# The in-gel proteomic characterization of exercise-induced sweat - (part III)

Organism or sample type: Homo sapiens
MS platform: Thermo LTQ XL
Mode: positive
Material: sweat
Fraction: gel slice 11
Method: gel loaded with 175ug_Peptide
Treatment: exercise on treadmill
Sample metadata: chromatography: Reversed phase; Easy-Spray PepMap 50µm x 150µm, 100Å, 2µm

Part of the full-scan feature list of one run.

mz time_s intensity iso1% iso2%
1181.607 2738 3.0e4 189 -
1201.875 2738 3.0e4 - -
1134.589 2738 3.0e4 - -
438.173 2738 2.9e4 - -
1134.337 2738 2.9e4 - -
1004.547 2738 2.8e4 - -
1000.620 2738 2.8e4 - -
1170.866 2738 2.7e4 - -
963.528 2738 2.5e4 - -
930.820 2738 2.4e4 - -
853.551 2738 2.4e4 - -
740.467 2738 2.4e4 - -
1072.550 2738 2.3e4 - -
558.216 2738 2.3e4 - -
1138.569 2738 2.2e4 165 -
1343.205 2738 2.2e4 127 -
1135.840 2738 2.1e4 - -
990.610 2738 2.0e4 - -
359.171 2738 2.0e4 - -
609.263 2738 2.0e4 - -
861.411 2738 2.0e4 - -
1265.738 2738 1.9e4 - -
1107.832 2738 1.9e4 - -
1007.794 2738 1.7e4 - -
379.712 2738 1.7e4 - -
673.403 2738 1.7e4 - -
425.725 2738 1.6e4 - -
559.236 2738 1.6e4 - -
1072.885 2738 1.5e4 168 -
1176.118 2738 1.5e4 - -
1124.584 2738 1.4e4 - -
579.288 2738 1.3e4 - -
473.214 2738 1.3e4 - -
848.905 2738 1.3e4 - -
413.167 2738 1.2e4 - -
1127.332 2738 1.2e4 - -
1165.536 2747 8.2e4 54 -
1139.093 2747 8.0e4 42 -
1109.779 2747 6.3e4 65 -
661.363 2747 5.1e4 31 -
820.395 2747 4.8e4 100 -
1106.976 2747 4.7e4 65 -
1391.478 2747 4.1e4 - -
362.171 2747 4.1e4 - -
1220.952 2747 3.6e4 - -
480.220 2747 2.9e4 - -
774.869 2747 2.9e4 110 -
639.419 2747 2.7e4 - -
429.173 2747 2.6e4 - -
1147.848 2747 2.6e4 - -
1107.779 2747 2.6e4 - -
762.342 2747 2.5e4 - -
506.236 2747 2.3e4 - -
1063.564 2747 2.2e4 - -
877.526 2747 2.2e4 - -
383.302 2747 2.0e4 - -
1105.564 2747 2.0e4 - -
1117.382 2747 1.9e4 - -
413.251 2747 1.8e4 - -
1103.579 2747 1.8e4 - -
972.982 2747 1.7e4 - -
1470.775 2747 1.5e4 - -
1127.580 2747 1.5e4 - -
359.169 2747 1.3e4 - -
1565.846 2747 1.3e4 - -
1101.082 2747 8.2e3 - -
1118.582 2757 5.1e4 34 -
1109.379 2757 3.8e4 - -
1117.583 2757 1.8e4 - -
1115.837 2757 1.4e4 - -
1149.592 2757 1.2e4 - -
372.152 2757 8.8e3 - -
1150.095 2766 7.2e3 - -
1390.727 2775 6.0e4 42 -
1118.782 2775 2.9e4 - -
1118.381 2775 2.9e4 59 -
1067.565 2775 1.9e4 - -
1108.577 2775 9.2e3 - -
1275.176 2775 8.3e3 - -
1146.566 2784 4.3e4 - -
1118.981 2784 3.4e4 - -
1391.978 2784 2.5e4 - -
1205.623 2784 2.1e4 - -
930.987 2784 1.6e4 - -
1396.473 2784 1.4e4 - -
657.235 2784 1.2e4 - -
1141.589 2784 8.6e3 - -
1002.038 2784 7.8e3 - -
1092.328 2784 7.3e3 - -
1395.727 2793 1.4e4 - -
960.032 2793 7.5e3 - -
1224.893 2803 2.2e4 - -
1395.228 2803 1.8e4 - -
1117.778 2803 9.1e3 - -
1134.088 2803 8.2e3 - -
871.432 2812 2.8e4 - -
1121.780 2812 2.0e4 - -
1205.373 2812 1.3e4 - -
414.199 2812 7.2e3 - -
1114.383 2823 1.9e4 - -
1121.981 2823 1.4e4 - -
1205.123 2823 1.3e4 99 -
1137.909 2823 9.9e3 - -
1394.475 2823 7.9e3 - -
1201.120 2833 2.1e4 - -
1201.374 2833 1.9e4 - -
1243.145 2833 1.2e4 - -
1226.653 2833 1.2e4 - -
902.006 2833 1.1e4 - -
1123.568 2833 1.1e4 - -
359.171 2833 9.2e3 - -
1205.873 2833 8.9e3 - -
924.317 2833 8.3e3 - -
1108.980 2833 7.4e3 - -
1269.160 2842 1.4e4 - -
1119.182 2852 2.4e4 - -
1118.181 2852 1.8e4 - -
1096.081 2852 1.3e4 - -
1073.585 2852 8.0e3 - -
1172.119 2861 1.4e4 - -
1247.645 2861 1.1e4 - -
1167.864 2861 7.1e3 - -
401.240 2871 2.9e4 - -
1208.634 2871 2.3e4 - -
1208.881 2871 1.7e4 - -
1268.910 2871 1.2e4 - -
1243.397 2871 1.1e4 - -
1251.675 2871 9.0e3 - -
1250.905 2871 8.4e3 - -
579.289 2871 7.2e3 - -
1170.866 2880 8.7e3 - -
1243.648 2889 1.1e4 - -
972.981 2889 7.2e3 - -
1018.550 2898 1.4e4 139 -
1251.340 2898 9.0e3 - -
973.232 2898 8.1e3 - -
1063.815 2898 7.9e3 - -
1106.582 2918 1.3e4 - -
1115.609 2918 9.8e3 - -
1438.748 2918 7.3e3 - -
422.016 2938 7.8e3 - -
1210.287 3035 7.5e3 123 -
1584.204 3052 7.2e3 42 -
1579.337 3068 1.1e4 24 -
1578.937 3069 1.6e4 - -
1579.136 3069 1.1e4 - -
1145.031 3102 1.0e4 - -
663.007 3109 1.5e4 24 -
393.298 3109 8.6e3 - -
1579.534 3118 7.5e3 - -
1115.983 3157 9.3e3 - -
356.070 3157 8.7e3 - -
427.246 3195 1.5e4 27 -
351.232 3196 7.5e3 - -
1638.739 3217 7.0e3 - -
1112.783 3235 1.2e4 - -
1116.382 3240 7.8e3 - -
1115.782 3241 7.5e3 - -
1112.983 3242 9.5e3 - -
418.996 3271 8.4e3 - -
1115.983 3274 9.4e3 - -
1528.398 3282 8.5e3 - -
1141.057 3287 3.7e4 - -
1140.806 3287 2.8e4 123 -
1520.404 3287 2.1e4 304 -
1141.557 3287 1.9e4 - -
1522.409 3287 1.5e4 - -
978.469 3287 7.6e3 - -
1113.184 3311 9.1e3 - -
1522.073 3320 2.6e4 - -
393.298 3324 1.1e4 - -
1116.382 3324 9.7e3 - -
1115.782 3324 7.9e3 - -
1112.782 3328 9.6e3 - -
1137.058 3340 2.1e4 84 -
1523.066 3340 1.2e4 - -
1522.734 3340 1.1e4 30 -
1523.400 3340 8.7e3 - -
849.389 3340 7.7e3 - -
1515.073 3343 2.3e4 229 -
1136.808 3343 2.3e4 76 -
357.148 3361 1.3e4 - -
1140.805 3361 1.1e4 - -
1116.585 3361 7.6e3 - -
1521.404 3363 4.0e4 - -
1520.738 3363 3.1e4 - -
1141.057 3367 1.6e4 - -
427.246 3384 1.4e4 - -
369.243 3384 1.1e4 - -
351.232 3384 8.0e3 - -
422.290 3389 7.1e3 - -
353.248 3408 1.9e5 24 -
429.261 3408 1.7e5 21 -
424.306 3408 8.9e4 26 -
371.259 3408 7.4e4 24 -
389.269 3408 5.0e4 22 -
445.226 3408 1.5e4 - -
433.233 3408 1.5e4 - -
487.220 3408 1.2e4 46 42
415.037 3408 9.6e3 - -
